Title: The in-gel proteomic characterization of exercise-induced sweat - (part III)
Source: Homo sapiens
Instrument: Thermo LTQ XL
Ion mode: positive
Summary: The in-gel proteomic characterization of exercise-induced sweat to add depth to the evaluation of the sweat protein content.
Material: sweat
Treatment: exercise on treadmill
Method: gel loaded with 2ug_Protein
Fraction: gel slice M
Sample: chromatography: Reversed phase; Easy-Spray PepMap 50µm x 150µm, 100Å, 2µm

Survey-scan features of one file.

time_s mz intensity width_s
1096 527.328 1.6e4 56
1096 639.311 1.3e4 56
1103 563.043 4.6e4 93
1103 577.032 3.3e4 77
1103 599.012 2.8e4 92
1103 585.025 2.3e4 93
1103 1157.555 1.6e4 48
1110 796.334 2.9e4 41
1110 413.961 1.5e4 49
1115 1015.477 2.5e4 69
1115 944.441 2.4e4 83
1115 630.074 2.3e4 135
1115 405.960 1.6e4 41
1115 584.256 1.4e4 41
1115 607.011 1.2e4 71
1115 443.967 1.1e4 55
1122 679.973 4.3e4 28
1122 660.294 3.2e4 162
1122 802.368 3.2e4 98
1122 873.405 2.3e4 98
1122 391.979 2.0e4 92
1122 471.073 1.7e4 36
1122 780.385 1.7e4 118
1122 1086.515 1.7e4 56
1122 500.060 1.5e4 162
1129 461.030 1.9e4 50
1144 739.127 3.6e4 56
1144 922.461 2.0e4 90
1151 851.424 2.0e4 111
1151 993.500 1.6e4 84
1158 443.223 3.7e4 35
1158 589.257 3.2e4 132
1158 734.060 2.5e4 56
1165 728.043 4.0e4 99
1165 709.349 3.4e4 91
1165 730.038 1.7e4 69
1172 731.331 4.2e4 111
1172 809.388 2.3e4 28
1172 803.372 1.8e4 110
1172 513.217 1.4e4 114
